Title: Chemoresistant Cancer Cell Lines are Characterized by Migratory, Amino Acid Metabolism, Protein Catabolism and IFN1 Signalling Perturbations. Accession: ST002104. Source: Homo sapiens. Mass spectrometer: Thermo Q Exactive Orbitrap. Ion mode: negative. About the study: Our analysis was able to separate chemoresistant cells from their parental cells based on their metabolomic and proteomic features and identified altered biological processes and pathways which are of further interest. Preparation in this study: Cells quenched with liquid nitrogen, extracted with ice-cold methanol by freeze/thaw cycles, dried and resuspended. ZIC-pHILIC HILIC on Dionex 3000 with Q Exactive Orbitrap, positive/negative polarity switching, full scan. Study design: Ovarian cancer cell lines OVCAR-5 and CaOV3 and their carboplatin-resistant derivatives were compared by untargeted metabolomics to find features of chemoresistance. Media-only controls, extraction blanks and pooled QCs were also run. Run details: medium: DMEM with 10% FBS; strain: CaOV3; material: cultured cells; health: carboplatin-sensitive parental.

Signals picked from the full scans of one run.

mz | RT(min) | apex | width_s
288.0693 | 14.64 | 6.9e5 | 20
242.9387 | 14.64 | 6.1e5 | 18
342.0774 | 14.64 | 5.5e5 | 12
279.9945 | 14.64 | 5.4e5 | 11
170.9617 | 14.64 | 5.3e5 | 12
352.8617 | 14.65 | 3.7e6 | 28
245.9969 | 14.65 | 3.5e6 | 15
130.0508 | 14.65 | 1.8e6 | 12
410.8196 | 14.65 | 1.6e6 | 16
351.9610 | 14.65 | 1.5e6 | 13
329.9792 | 14.65 | 9.9e5 | 12
282.9313 | 14.65 | 8.5e5 | 16
435.9434 | 14.65 | 7.5e5 | 13
114.9542 | 14.65 | 5.8e5 | 33
200.0537 | 14.67 | 2.0e6 | 14
339.9321 | 14.67 | 9.9e5 | 12
387.9374 | 14.67 | 8.3e5 | 8
391.9536 | 14.67 | 5.7e5 | 9
146.0455 | 14.67 | 5.7e5 | 28
240.8816 | 14.68 | 5.1e6 | 36
158.9440 | 14.68 | 4.6e6 | 56
202.0330 | 14.68 | 3.0e6 | 15
128.0323 | 14.68 | 2.1e6 | 12
285.9895 | 14.68 | 1.8e6 | 13
236.9050 | 14.68 | 1.1e6 | 38
409.9191 | 14.68 | 9.9e5 | 11
116.0351 | 14.68 | 7.3e5 | 26
422.9190 | 14.68 | 5.7e5 | 13
304.8562 | 14.70 | 4.4e6 | 28
306.8530 | 14.70 | 2.5e6 | 30
142.9305 | 14.70 | 2.3e6 | 32
140.0327 | 14.70 | 2.0e6 | 14
215.0732 | 14.70 | 1.6e6 | 6
237.9839 | 14.70 | 1.5e6 | 12
320.0957 | 14.70 | 1.4e6 | 17
361.9137 | 14.70 | 1.3e6 | 10
258.0592 | 14.70 | 1.2e6 | 15
412.8172 | 14.70 | 9.6e5 | 25
413.9617 | 14.70 | 6.5e5 | 12
158.0433 | 14.71 | 4.1e6 | 15
180.0251 | 14.71 | 3.2e6 | 15
268.1037 | 14.71 | 2.7e6 | 13
215.0156 | 14.71 | 2.3e6 | 9
197.9913 | 14.71 | 1.9e6 | 15
344.8486 | 14.71 | 1.9e6 | 18
303.9555 | 14.71 | 1.8e6 | 12
343.9478 | 14.71 | 9.7e5 | 13
257.9467 | 14.71 | 8.7e5 | 15
259.0906 | 14.71 | 8.7e5 | 9
315.9056 | 14.71 | 8.3e5 | 13
363.9110 | 14.71 | 8.2e5 | 10
194.0043 | 14.71 | 7.5e5 | 12
470.7759 | 14.71 | 7.3e5 | 24
351.9945 | 14.71 | 7.2e5 | 15
341.9291 | 14.71 | 7.0e5 | 10
373.8637 | 14.71 | 6.7e5 | 14
208.9207 | 14.71 | 6.0e5 | 25
298.8401 | 14.73 | 2.7e6 | 44
255.9499 | 14.73 | 1.4e6 | 15
233.9967 | 14.73 | 1.1e6 | 9
324.0466 | 14.73 | 1.1e6 | 12
346.8453 | 14.73 | 1.0e6 | 20
351.8820 | 14.73 | 7.7e5 | 15
186.9306 | 14.73 | 7.7e5 | 41
293.9238 | 14.73 | 7.7e5 | 15
199.9883 | 14.73 | 7.4e5 | 15
419.8724 | 14.73 | 7.0e5 | 12
230.0640 | 14.73 | 6.6e5 | 15
305.9530 | 14.73 | 6.3e5 | 12
424.7672 | 14.73 | 6.2e5 | 16
296.8429 | 14.74 | 2.7e6 | 42
293.0987 | 14.74 | 2.1e6 | 15
294.0358 | 14.74 | 1.6e6 | 19
224.0147 | 14.74 | 1.6e6 | 16
255.9122 | 14.74 | 1.3e6 | 10
422.7702 | 14.74 | 1.2e6 | 24
313.9082 | 14.74 | 9.9e5 | 14
404.8041 | 14.74 | 9.8e5 | 26
235.9650 | 14.74 | 9.3e5 | 15
291.9266 | 14.74 | 8.8e5 | 12
147.9959 | 14.74 | 8.4e5 | 14
170.0433 | 14.74 | 8.3e5 | 15
197.8076 | 14.76 | 4.4e6 | 12
215.0662 | 14.76 | 2.0e6 | 6
253.9142 | 14.76 | 1.8e6 | 11
251.9175 | 14.76 | 1.6e6 | 11
214.9920 | 14.76 | 1.6e6 | 12
233.9680 | 14.76 | 1.4e6 | 15
402.8068 | 14.76 | 9.4e5 | 30
261.1372 | 14.76 | 8.9e5 | 38
713.4725 | 14.76 | 8.6e5 | 20
185.9913 | 14.76 | 8.6e5 | 11
349.8848 | 14.76 | 8.4e5 | 9
399.8873 | 14.76 | 7.8e5 | 15
431.8223 | 14.76 | 7.3e5 | 9
421.8698 | 14.76 | 6.4e5 | 15
468.7787 | 14.76 | 6.3e5 | 25
420.0800 | 14.76 | 6.3e5 | 19
409.8402 | 14.76 | 6.2e5 | 9
460.7658 | 14.76 | 5.3e5 | 23
487.3046 | 14.77 | 2.8e6 | 29
145.9988 | 14.77 | 2.4e6 | 13
272.0541 | 14.77 | 1.5e6 | 21
154.0273 | 14.77 | 1.2e6 | 14
237.0808 | 14.77 | 9.4e5 | 20
296.0327 | 14.77 | 6.7e5 | 18
371.8665 | 14.77 | 6.6e5 | 10
455.8496 | 14.77 | 6.0e5 | 6
364.8116 | 14.79 | 1.4e6 | 28
172.0224 | 14.79 | 1.1e6 | 15
397.8903 | 14.79 | 9.0e5 | 12
275.9936 | 14.80 | 1.9e6 | 16
372.0219 | 14.80 | 1.6e6 | 17
420.7729 | 14.80 | 9.0e5 | 40
513.9620 | 14.80 | 6.3e5 | 7
409.9526 | 14.80 | 6.2e5 | 17
216.0247 | 14.80 | 5.6e5 | 31
457.8470 | 14.80 | 5.4e5 | 11
350.0399 | 14.82 | 4.3e6 | 15
244.0588 | 14.82 | 4.2e6 | 16
220.0317 | 14.82 | 2.5e6 | 16
182.0583 | 14.82 | 1.8e6 | 15
277.9905 | 14.82 | 1.1e6 | 18
153.0360 | 14.82 | 9.6e5 | 11
409.9954 | 14.82 | 9.6e5 | 15
367.9894 | 14.82 | 9.5e5 | 17
362.1216 | 14.82 | 9.1e5 | 18
456.0042 | 14.82 | 8.2e5 | 11
478.0388 | 14.82 | 7.8e5 | 13
412.0398 | 14.82 | 7.6e5 | 14
369.9861 | 14.82 | 7.3e5 | 15
266.0409 | 14.82 | 6.8e5 | 8
214.0486 | 14.82 | 6.5e5 | 20
353.9910 | 14.82 | 5.3e5 | 15
195.8107 | 14.83 | 2.9e6 | 19
508.1207 | 14.83 | 2.2e6 | 16
199.8049 | 14.83 | 1.6e6 | 20
362.8142 | 14.83 | 1.5e6 | 26
398.0981 | 14.83 | 9.2e5 | 21
530.1032 | 14.83 | 8.8e5 | 15
415.8899 | 14.83 | 7.4e5 | 9
328.0426 | 14.83 | 7.4e5 | 7
302.0170 | 14.83 | 6.1e5 | 12
535.9973 | 14.83 | 6.0e5 | 12
477.9863 | 14.83 | 5.6e5 | 13
561.8893 | 14.85 | 2.2e6 | 15
272.0888 | 14.85 | 2.2e6 | 15
465.9562 | 14.85 | 1.6e6 | 14
173.8310 | 14.85 | 1.6e6 | 24
523.9152 | 14.85 | 1.1e6 | 15
357.9313 | 14.85 | 1.0e6 | 14
621.8448 | 14.85 | 9.5e5 | 14
480.7290 | 14.85 | 9.3e5 | 36
566.0799 | 14.85 | 8.7e5 | 15
679.1060 | 14.85 | 7.1e5 | 7
573.9703 | 14.85 | 6.7e5 | 12
501.9333 | 14.86 | 4.5e6 | 14
407.9985 | 14.86 | 2.2e6 | 14
467.9539 | 14.86 | 1.2e6 | 13
456.0565 | 14.86 | 1.1e6 | 16
154.9280 | 14.86 | 9.8e5 | 15
525.9125 | 14.86 | 8.7e5 | 15
635.1412 | 14.86 | 8.3e5 | 12
238.9024 | 14.86 | 7.9e5 | 38
487.9383 | 14.86 | 7.8e5 | 9
175.8279 | 14.86 | 7.0e5 | 19
737.0634 | 14.86 | 6.6e5 | 7
395.9046 | 14.86 | 6.5e5 | 13
180.9517 | 14.86 | 6.4e5 | 16
482.7259 | 14.86 | 6.4e5 | 13
627.0422 | 14.86 | 5.9e5 | 6
491.9801 | 14.86 | 5.8e5 | 9
202.8859 | 14.88 | 1.9e6 | 44
265.0828 | 14.88 | 1.6e6 | 12
414.7570 | 14.88 | 1.5e6 | 27
563.8863 | 14.88 | 1.4e6 | 13
335.9493 | 14.88 | 1.3e6 | 16
242.8786 | 14.88 | 1.0e6 | 31
657.1236 | 14.88 | 9.1e5 | 10
429.9804 | 14.88 | 9.0e5 | 15
96.9721 | 14.88 | 8.6e5 | 10
617.8518 | 14.88 | 8.6e5 | 15
458.0539 | 14.88 | 8.1e5 | 18
473.8484 | 14.88 | 7.8e5 | 11
462.7628 | 14.88 | 7.2e5 | 17
405.9622 | 14.88 | 6.0e5 | 15
168.0428 | 14.89 | 4.0e6 | 16
195.0506 | 14.89 | 3.1e6 | 16
162.8389 | 14.89 | 2.3e6 | 24
318.8030 | 14.89 | 1.9e6 | 36
619.8485 | 14.89 | 1.5e6 | 10
333.9522 | 14.89 | 1.5e6 | 12
393.9077 | 14.89 | 1.4e6 | 15
516.0125 | 14.89 | 1.2e6 | 18
356.7985 | 14.89 | 1.1e6 | 40
451.8664 | 14.89 | 1.1e6 | 10
677.8071 | 14.89 | 9.9e5 | 12
342.0526 | 14.89 | 8.3e5 | 8
423.9905 | 14.89 | 7.9e5 | 9
297.9753 | 14.89 | 7.5e5 | 14
